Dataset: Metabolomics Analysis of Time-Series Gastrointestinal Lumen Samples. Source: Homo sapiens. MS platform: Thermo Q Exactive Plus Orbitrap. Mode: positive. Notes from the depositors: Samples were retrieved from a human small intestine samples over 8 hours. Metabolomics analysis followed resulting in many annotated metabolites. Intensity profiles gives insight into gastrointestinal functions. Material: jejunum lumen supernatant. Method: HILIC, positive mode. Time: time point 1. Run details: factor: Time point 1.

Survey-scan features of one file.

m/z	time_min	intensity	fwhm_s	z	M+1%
385.903	10.48	1.7e5	9	-	-
60.045	10.49	8.4e5	8	-	-
115.123	10.49	6.2e5	15	-	-
214.068	10.49	2.1e5	14	-	-
214.035	10.50	5.0e5	2	-	-
474.835	10.50	1.4e5	7	-	-
122.097	10.50	7.4e5	25	-	-
129.979	10.51	1.7e5	8	-	-
111.092	10.52	1.4e6	5	-	-
95.049	10.52	7.5e5	5	-	-
91.095	10.53	1.8e5	21	-	-
196.181	10.53	1.3e5	6	-	-
75.100	10.54	9.3e5	8	-	-
214.109	10.54	3.2e5	9	-	-
88.023	10.54	1.3e5	2	-	-
139.123	10.55	1.1e6	18	-	-
95.049	10.55	7.2e5	3	-	-
83.061	10.56	4.4e5	6	-	-
214.032	10.57	7.2e5	22	-	-
142.997	10.57	1.7e5	66	-	-
214.116	10.58	1.6e5	9	-	-
142.004	10.60	2.3e5	34	-	-
102.128	10.61	1.5e6	6	-	-
111.092	10.61	1.4e6	5	-	-
88.112	10.61	7.2e5	11	-	-
198.177	10.62	1.9e5	9	-	-
60.045	10.63	8.3e5	2	1	5
271.917	10.63	2.6e5	45	-	-
152.948	10.63	1.9e5	23	-	-
89.060	10.63	1.4e5	3	-	-
214.145	10.63	5.7e5	5	-	-
214.957	10.65	2.1e5	3	-	-
118.065	10.67	2.1e6	9	-	-
115.123	10.67	5.6e5	6	-	-
83.061	10.67	4.7e5	13	-	-
102.128	10.68	1.6e6	5	-	-
111.092	10.68	1.3e6	6	-	-
75.100	10.68	1.0e6	7	-	-
88.112	10.68	6.5e5	5	-	-
198.177	10.68	1.9e5	4	-	-
95.049	10.73	8.0e5	2	-	-
139.123	10.73	9.4e5	3	-	-
102.128	10.74	1.4e6	3	-	-
214.034	10.76	7.2e5	21	-	-
198.190	10.76	1.9e5	4	-	-
214.116	10.76	1.7e5	8	-	-
158.030	10.76	1.7e5	4	-	-
213.228	10.76	1.5e5	6	-	-
214.074	10.76	6.0e5	68	-	-
214.068	10.76	1.7e5	10	-	-
111.092	10.77	1.2e6	3	-	-
115.123	10.77	5.7e5	3	-	-
214.113	10.77	2.1e5	10	-	-
122.097	10.78	6.6e5	9	-	-
60.045	10.79	7.9e5	4	-	-
139.123	10.79	9.9e5	6	-	-
113.964	10.80	2.8e5	32	-	-
298.878	10.80	1.6e5	29	-	-
111.092	10.80	1.2e6	8	-	-
214.064	10.80	1.6e5	3	-	-
102.128	10.81	1.4e6	6	-	-
88.112	10.81	6.9e5	6	-	-
135.102	10.85	5.8e5	11	-	-
88.112	10.86	6.2e5	1	-	-
60.045	10.86	7.2e5	2	-	-
78.042	10.87	1.5e5	7	-	-
111.092	10.88	1.1e6	2	-	-
60.045	10.88	7.5e5	2	-	-
198.177	10.88	1.9e5	2	-	-
95.049	10.89	7.3e5	10	-	-
83.061	10.89	4.1e5	35	-	-
214.113	10.89	2.5e5	5	-	-
214.145	10.90	7.2e5	5	-	-
142.004	10.90	2.3e5	18	-	-
102.128	10.91	1.4e6	4	-	-
139.123	10.91	9.9e5	16	-	-
114.092	10.91	5.4e5	16	-	-
88.112	10.92	6.5e5	4	-	-
141.959	10.92	1.5e6	36	-	-
214.149	10.92	7.9e5	14	-	-
214.106	10.92	5.8e5	36	-	-
102.128	10.92	1.4e6	1	-	-
102.128	10.94	1.4e6	2	-	-
111.092	10.96	1.2e6	4	1	10
60.045	10.96	7.1e5	3	-	-
61.040	10.96	3.9e5	36	-	-
78.042	10.96	1.6e5	3	-	-
102.128	10.97	1.6e6	4	-	-
122.097	10.97	6.6e5	7	-	-
142.004	10.97	2.0e5	3	-	-
214.117	10.97	1.7e5	3	-	-
220.935	10.97	1.7e5	29	-	-
96.081	11.00	2.9e5	85	-	-
214.957	11.00	1.5e5	7	-	-
214.109	11.02	3.2e5	18	-	-
198.177	11.02	1.9e5	2	-	-
114.111	11.02	2.4e5	44	-	-
214.035	11.03	6.6e5	2	-	-
88.112	11.03	6.6e5	2	-	-
142.004	11.03	2.5e5	8	-	-
111.092	11.04	1.1e6	2	-	-
60.045	11.04	8.9e5	5	-	-
111.092	11.07	1.2e6	5	-	-
214.145	11.07	6.3e5	10	-	-
391.285	11.10	1.6e5	26	1	22
214.148	11.10	7.8e5	29	-	-
60.045	11.10	7.7e5	6	-	-
78.042	11.11	1.9e5	8	-	-
303.885	11.11	1.3e5	33	-	-
95.049	11.12	8.1e5	10	-	-
214.036	11.14	4.7e5	6	-	-
142.159	11.14	1.5e5	39	-	-
185.165	11.15	1.4e5	7	-	-
214.030	11.16	6.0e5	3	-	-
115.123	11.16	5.8e5	37	1	5
78.042	11.16	1.7e5	2	-	-
111.092	11.17	1.3e6	6	-	-
75.100	11.18	9.7e5	3	-	-
139.123	11.18	9.3e5	18	-	-
102.128	11.19	1.6e6	12	-	-
116.107	11.19	6.5e5	64	-	-
142.004	11.19	2.3e5	4	-	-
60.045	11.20	9.0e5	8	-	-
192.139	11.21	1.5e5	7	-	-
95.049	11.22	7.5e5	3	-	-
214.145	11.23	6.6e5	8	-	-
84.960	11.23	2.0e6	3	-	-
214.113	11.23	2.0e5	5	-	-
78.042	11.23	1.5e5	10	-	-
88.112	11.24	7.8e5	8	-	-
107.071	11.24	1.4e5	25	-	-
214.033	11.24	7.4e5	17	-	-
214.036	11.25	3.7e5	3	-	-
142.004	11.25	2.1e5	4	-	-
78.042	11.25	1.7e5	5	-	-
95.049	11.26	8.3e5	9	-	-
121.966	11.26	1.5e5	4	-	-
103.131	11.27	1.5e5	14	-	-
84.960	11.29	1.9e6	7	-	-
88.112	11.29	7.5e5	9	-	-
125.987	11.30	1.4e6	10	-	-
111.092	11.32	1.2e6	25	1	10
213.228	11.33	1.5e5	9	-	-
214.116	11.33	1.4e5	6	-	-
214.957	11.34	1.7e5	8	-	-
102.128	11.34	1.6e6	10	-	-
214.068	11.34	2.4e5	5	-	-
214.144	11.36	4.5e5	2	-	-
79.021	11.37	3.7e5	100	-	-
214.064	11.37	1.6e5	11	-	-
237.078	11.38	1.5e5	14	-	-
100.079	11.38	1.4e5	3	-	-
102.128	11.40	1.5e6	4	-	-
84.960	11.42	1.6e6	4	-	-
77.039	11.43	2.0e6	34	-	-
259.148	11.43	1.9e6	225	-	-
213.229	11.43	1.6e5	3	-	-
214.957	11.43	1.6e5	6	-	-
214.150	11.44	6.8e5	2	1	8
61.040	11.44	5.3e5	26	-	-
142.004	11.45	2.5e5	23	-	-
102.128	11.46	1.5e6	1	-	-
78.042	11.46	1.7e5	14	-	-
118.065	11.47	1.6e6	6	-	-
214.117	11.47	1.4e5	3	-	-
88.112	11.48	7.2e5	6	-	-
198.177	11.48	2.2e5	29	-	-
125.987	11.49	1.3e6	7	-	-
214.035	11.51	7.1e5	8	-	-
143.997	11.53	3.5e5	26	-	-
84.960	11.53	1.6e6	7	-	-
141.959	11.56	1.9e6	33	-	-
105.045	11.56	2.7e5	109	-	-
95.049	11.56	8.6e5	4	-	-
102.128	11.58	1.5e6	8	-	-
159.970	11.61	6.6e5	91	-	-
214.150	11.62	5.2e5	11	-	-
84.960	11.62	1.3e6	2	-	-
79.021	11.63	3.7e5	71	-	-
214.036	11.65	5.0e5	4	-	-
60.045	11.65	9.0e5	4	-	-
141.959	11.67	2.0e6	9	-	-
113.964	11.67	4.4e5	42	-	-
102.128	11.67	1.5e6	5	-	-
135.102	11.67	5.8e5	88	-	-
60.045	11.69	9.7e5	5	-	-
61.040	11.69	5.1e5	77	-	-
198.177	11.69	1.8e5	4	-	-
95.049	11.71	8.8e5	9	-	-
139.964	11.71	1.8e5	7	-	-
118.065	11.72	2.1e6	6	-	-
214.032	11.73	7.3e5	25	-	-
88.112	11.74	7.4e5	7	-	-
214.036	11.74	3.7e5	2	-	-
214.030	11.75	5.7e5	6	-	-
84.960	11.77	1.2e6	6	-	-
75.100	11.77	9.9e5	3	-	-
115.123	11.78	5.4e5	29	-	-
142.004	11.78	2.1e5	9	-	-
119.090	11.78	1.8e5	21	-	-
214.146	11.79	7.6e5	3	-	-
158.962	11.79	4.8e5	71	-	-
105.045	11.79	2.5e5	77	-	-
91.095	11.80	2.5e5	90	-	-
158.003	11.80	2.2e5	23	-	-
97.969	11.80	3.4e5	95	-	-
214.957	11.80	1.6e5	3	-	-
214.064	11.80	1.3e5	4	-	-
213.228	11.80	1.3e5	2	-	-
78.042	11.82	1.5e5	5	-	-
260.152	11.83	2.7e5	98	-	-
111.092	11.83	1.2e6	7	-	-
139.123	11.83	1.0e6	9	-	-
141.959	11.84	1.9e6	8	1	4
60.045	11.84	8.3e5	9	-	-
95.049	11.84	8.3e5	21	-	-
214.149	11.84	7.3e5	4	-	-
125.987	11.85	9.5e5	12	-	-
113.964	11.85	4.2e5	34	-	-
182.986	11.85	1.4e6	116	-	-
84.960	11.87	1.0e6	11	-	-
78.042	11.87	1.7e5	5	-	-
214.958	11.88	1.5e5	2	-	-
213.228	11.88	1.5e5	2	-	-
70.065	11.88	1.4e5	12	-	-
198.177	11.89	1.8e5	18	1	25
214.145	11.91	5.7e5	3	-	-
142.004	11.91	2.2e5	10	-	-
118.066	11.92	1.4e6	3	-	-
144.983	11.93	8.8e5	108	1	5
243.244	11.93	1.6e5	23	-	-
144.139	11.93	1.4e5	39	-	-
74.099	11.94	2.1e5	4	-	-
60.045	11.94	9.5e5	10	-	-
214.031	11.95	6.2e5	3	-	-
77.038	11.95	2.0e5	42	-	-
114.092	11.96	5.4e5	48	-	-
214.958	11.96	2.0e5	3	-	-
213.228	11.96	1.9e5	5	-	-
214.063	11.96	1.6e5	4	-	-
103.956	11.96	1.5e5	9	-	-
114.111	11.97	2.5e5	88	-	-
111.092	11.98	1.2e6	11	-	-
122.097	11.98	7.7e5	44	-	-
273.254	11.98	1.6e5	5	-	-
102.128	11.99	1.7e6	22	-	-
88.112	11.99	7.6e5	33	-	-
123.081	12.02	1.5e5	19	-	-
215.106	12.03	1.4e5	8	-	-
78.042	12.05	1.6e5	8	-	-
111.092	12.05	1.2e6	2	-	-
84.960	12.05	9.1e5	3	-	-
214.120	12.05	1.3e5	6	-	-
73.084	12.06	3.7e5	155	-	-
214.064	12.08	1.4e5	4	-	-
111.092	12.09	1.2e6	4	-	-
114.092	12.09	5.8e5	6	-	-
214.151	12.09	2.8e5	6	-	-
226.181	12.09	1.3e5	14	-	-
102.128	12.09	1.7e6	3	-	-
122.097	12.09	8.2e5	10	-	-
214.145	12.10	6.3e5	4	-	-
77.039	12.12	2.1e6	36	-	-
142.004	12.12	2.2e5	11	-	-
214.068	12.12	2.0e5	20	-	-
200.074	12.13	1.7e5	47	-	-
214.148	12.14	7.4e5	23	-	-
95.049	12.14	7.1e5	5	-	-
214.037	12.14	3.3e5	8	-	-
60.045	12.15	8.2e5	8	-	-
84.960	12.15	7.4e5	2	-	-
214.030	12.15	5.8e5	12	-	-
111.092	12.16	1.2e6	4	-	-
96.081	12.16	2.7e5	78	-	-
339.346	12.16	1.7e5	8	-	-
383.401	12.18	6.0e5	12	1	26
214.071	12.18	3.1e5	4	-	-
142.997	12.18	1.6e5	69	-	-
84.960	12.18	7.1e5	9	-	-
78.042	12.18	1.6e5	5	-	-
338.343	12.19	6.4e5	14	-	-
102.128	12.20	1.8e6	9	-	-
75.100	12.21	1.1e6	4	-	-
95.049	12.22	7.1e5	7	-	-
198.177	12.22	1.8e5	5	1	25
111.092	12.22	1.3e6	4	-	-
115.123	12.22	5.6e5	22	-	-
60.045	12.24	1.0e6	2	1	4
102.128	12.26	1.5e6	2	-	-
157.134	12.26	2.6e5	73	-	-
111.092	12.27	1.3e6	3	-	-
102.128	12.28	1.6e6	2	-	-
111.092	12.28	1.3e6	3	-	-
214.150	12.28	5.8e5	7	1	14
142.004	12.28	2.2e5	18	-	-
139.123	12.29	1.2e6	31	-	-
84.960	12.29	6.1e5	3	-	-
241.228	12.29	1.6e5	3	-	-
98.097	12.29	1.4e5	9	-	-
118.066	12.30	2.1e6	1	-	-
60.045	12.30	7.9e5	6	-	-
122.097	12.31	8.8e5	8	-	-
102.128	12.31	1.8e6	2	-	-
111.092	12.31	1.4e6	4	-	-
116.107	12.31	7.1e5	27	-	-
141.139	12.31	5.8e5	74	-	-
115.123	12.31	5.7e5	5	-	-
88.112	12.32	7.0e5	18	-	-
198.177	12.32	1.8e5	2	-	-
97.969	12.33	2.1e5	8	-	-
95.049	12.34	7.0e5	12	-	-
214.145	12.35	4.9e5	3	-	-
158.962	12.35	1.9e5	15	-	-
111.092	12.38	1.3e6	4	-	-
214.957	12.39	1.8e5	9	-	-
60.045	12.40	8.9e5	4	1	4
78.042	12.40	1.5e5	6	-	-
101.079	12.41	5.1e5	79	-	-
214.036	12.41	4.9e5	8	-	-
75.094	12.42	1.4e5	8	-	-
139.123	12.42	1.2e6	15	-	-
97.969	12.43	2.3e5	21	-	-
122.097	12.43	9.0e5	2	-	-
135.102	12.43	5.2e5	21	-	-
214.117	12.43	1.5e5	9	-	-
118.066	12.44	1.7e6	3	-	-
214.034	12.44	7.4e5	40	-	-
102.128	12.45	1.6e6	9	-	-
78.042	12.45	1.6e5	11	-	-
111.092	12.45	1.2e6	2	-	-
115.123	12.45	6.0e5	7	-	-
214.144	12.45	5.1e5	3	-	-
100.079	12.45	1.3e5	3	-	-
214.113	12.47	2.2e5	4	-	-
122.097	12.49	9.2e5	6	-	-
214.957	12.49	1.8e5	2	-	-
213.229	12.49	1.7e5	2	-	-
74.095	12.50	1.7e5	3	-	-
111.092	12.50	1.2e6	2	-	-
114.092	12.52	6.3e5	41	-	-
60.045	12.53	1.0e6	15	1	4
100.078	12.53	1.4e5	2	-	-
140.127	12.54	1.4e5	12	-	-
169.170	12.55	1.7e5	68	-	-
74.085	12.55	1.6e5	10	-	-
111.092	12.56	1.4e6	4	-	-
214.116	12.56	1.5e5	8	-	-
142.004	12.57	1.9e5	4	-	-
102.128	12.57	1.5e6	2	-	-
83.061	12.57	4.5e5	43	-	-
116.107	12.58	6.9e5	52	-	-
95.049	12.59	6.1e5	7	-	-
70.065	12.59	1.6e5	22	-	-
198.177	12.60	2.2e5	23	-	-
115.123	12.60	5.5e5	39	-	-
214.064	12.61	1.5e5	3	-	-
220.935	12.61	1.4e5	17	-	-
77.039	12.61	1.7e6	5	-	-
214.037	12.61	3.2e5	4	-	-
214.113	12.61	1.7e5	9	-	-
111.092	12.62	1.4e6	4	-	-
122.097	12.62	9.7e5	6	-	-
95.049	12.62	6.1e5	9	-	-
88.112	12.62	5.9e5	3	-	-
213.228	12.65	1.3e5	6	-	-
142.004	12.66	1.9e5	10	-	-
101.079	12.67	4.9e5	8	-	-
111.092	12.68	1.3e6	4	-	-
139.123	12.68	1.1e6	6	-	-
102.128	12.69	1.5e6	9	-	-
88.112	12.69	6.0e5	18	-	-
122.097	12.70	9.9e5	5	-	-
111.092	12.71	1.3e6	2	-	-
83.061	12.71	5.3e5	5	-	-
118.087	12.71	1.8e6	21	-	-
214.031	12.71	6.7e5	6	-	-
75.100	12.72	1.1e6	2	-	-
214.071	12.72	2.9e5	22	-	-
113.964	12.73	1.6e5	9	-	-
77.039	12.74	1.9e6	6	-	-
185.165	12.74	2.0e5	94	-	-
111.092	12.76	1.3e6	3	-	-
214.144	12.76	4.2e5	2	-	-
102.128	12.77	1.5e6	4	-	-
111.092	12.78	1.3e6	4	-	-
90.092	12.79	1.8e6	2	-	-
84.960	12.79	3.6e5	19	-	-
83.061	12.80	5.1e5	5	-	-
113.964	12.80	1.6e5	2	-	-
83.061	12.82	5.3e5	8	-	-
102.128	12.83	1.3e6	3	-	-
213.229	12.84	1.7e5	2	-	-
214.957	12.84	1.6e5	3	-	-
113.964	12.84	1.5e5	14	-	-
74.109	12.86	1.6e5	8	-	-
214.151	12.87	4.1e5	6	-	-
214.064	12.87	1.5e5	5	-	-
60.045	12.88	7.7e5	2	-	-
111.092	12.89	1.3e6	5	1	9
214.144	12.89	3.3e5	4	-	-
